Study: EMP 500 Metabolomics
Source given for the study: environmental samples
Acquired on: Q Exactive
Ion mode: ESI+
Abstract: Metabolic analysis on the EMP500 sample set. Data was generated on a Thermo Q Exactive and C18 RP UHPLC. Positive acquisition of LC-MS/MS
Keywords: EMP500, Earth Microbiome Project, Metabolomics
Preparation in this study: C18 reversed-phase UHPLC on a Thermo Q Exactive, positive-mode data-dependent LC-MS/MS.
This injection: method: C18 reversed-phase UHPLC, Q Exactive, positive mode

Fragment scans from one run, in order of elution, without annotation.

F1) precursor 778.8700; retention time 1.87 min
60.0560 100
251.9713 2
308.0134 4
309.0208 6
310.0107 4
311.0188 5
328.8916 18
329.8945 3
330.8896 61
331.8926 5
332.8875 14
387.9405 19
388.9432 4
389.9384 67
390.9407 6
391.9363 16

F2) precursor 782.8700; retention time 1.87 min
60.0561 100
61.0531 2
61.0594 2
251.9713 3
310.0112 8
311.0188 11
312.0220 3
330.8896 12
331.8930 9
332.8877 77
333.8908 13
389.9386 9
390.9411 10
391.9366 65
392.9391 12

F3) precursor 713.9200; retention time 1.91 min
60.0561 100
308.0133 7
309.0208 10
310.0110 4
311.0190 5
328.8916 41
329.8947 5
330.8896 73
331.8925 4
387.9405 35
388.9431 5
389.9384 67
390.9408 4

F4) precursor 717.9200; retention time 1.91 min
60.0560 100
70.0653 5
72.0811 3
84.0809 2
86.0965 4
129.1023 2
229.0958 2
310.0109 9
311.0187 15
330.8896 18
331.8933 12
332.8875 94
333.8902 10
389.9387 15
390.9413 13
391.9365 83
392.9386 14

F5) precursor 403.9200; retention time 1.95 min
60.0561 2
70.0655 2
100.0503 2
112.0505 3
131.0605 3
179.0540 2
200.0690 3
201.0770 70
202.0801 3
203.0443 2
209.9794 2
227.0565 51
228.0598 3
244.0831 41
245.0907 21
253.9916 2
278.9860 6
279.9956 91
280.9957 7
281.9931 90
282.9970 6
293.9721 6
297.9774 2
305.9743 8
307.9739 3
323.0009 48
324.0101 30
324.9988 60
326.0009 3
333.9018 7
344.8695 17
350.8803 2
374.8903 3
386.8913 14
403.9177 100

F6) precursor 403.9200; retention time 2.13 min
60.0560 4
68.0498 30
69.0086 2
86.0350 7
94.0287 6
111.0553 2
112.0505 2
136.0505 100
137.0544 4
153.0771 53
154.0813 2
179.0563 10
243.0750 3
251.8475 5
374.8910 5
386.8911 3
403.9175 3

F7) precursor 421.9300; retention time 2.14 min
60.0560 4
68.0498 24
86.0349 6
94.0287 4
136.0506 100
137.0544 4
140.0817 3
153.0771 64
154.0811 2
179.0563 11
251.8474 5
360.8944 2
374.8911 5
386.8911 2
403.9176 8

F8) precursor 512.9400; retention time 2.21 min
60.0560 10
70.0654 3
86.0964 4
120.0556 3
122.0713 2
123.0917 13
135.0665 4
136.0750 2
137.0822 5
148.0872 3
153.0331 3
164.1056 4
165.1136 71
166.1175 5
203.0485 6
205.0726 3
233.0703 43
234.0734 2
245.0702 100
246.0738 7
247.0662 2
247.0936 2
262.0967 39
263.0990 2
264.1205 2
288.0764 5
512.9379 16

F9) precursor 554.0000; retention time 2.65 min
89.0596 2
110.0713 10
148.0871 4
162.0660 2
164.0820 86
165.0862 5
171.9393 10
173.9374 8
176.0819 100
177.0858 6
181.1087 6
191.0930 5
193.1085 85
194.1118 6
210.1351 18
219.0878 39
220.0919 3
236.1143 81
237.1177 6
262.0930 24
263.0962 2
364.0406 24
365.0426 3
366.0385 23
381.0674 42
382.0708 7
383.0654 39
407.0463 25
408.0491 4
409.0447 27
553.9991 6

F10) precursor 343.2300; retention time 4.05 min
67.0545 57
69.0701 48
71.0858 53
79.0544 75
81.0699 75
87.0441 58
89.0597 100
91.0541 90
93.0698 91
95.0855 53
97.0646 44
99.0804 60
105.0698 75
107.0854 58
117.0699 100
119.0855 73
129.0698 87
131.0854 95
133.0858 66
133.1010 63
141.0698 41
143.0855 86
145.1011 63
147.0803 46
155.0852 40
157.1012 63
159.1167 43
169.1010 75
171.1166 45
181.1009 41
183.1167 43
185.1321 49
195.1167 36
209.1327 43
325.2159 79
343.2267 81

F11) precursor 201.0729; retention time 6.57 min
93.9089 4
114.9565 7
128.1436 23
132.9670 4
137.0349 4
178.9610 5
201.0733 100

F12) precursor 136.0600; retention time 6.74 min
109.0763 4
136.0617 100

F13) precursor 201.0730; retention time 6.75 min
80.0075 4
99.0180 5
128.1431 23
201.0734 100

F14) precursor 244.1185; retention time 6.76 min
54.0544 4
107.0598 18
116.9721 9
118.9670 9
162.0662 34
180.9535 5
226.1801 10
244.1201 100

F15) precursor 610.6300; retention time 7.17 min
75.0809 3
80.9485 4
137.9251 2
169.9745 3
281.2950 39
282.2780 100
283.2839 6
291.6871 3
298.7730 3
299.3039 25
309.3257 36
310.3095 92
311.3141 7
327.3362 27
390.3060 3
400.8203 3
539.1705 3
565.5667 34
574.4674 3

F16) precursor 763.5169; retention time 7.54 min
59.0608 41
60.0448 11
101.0709 100
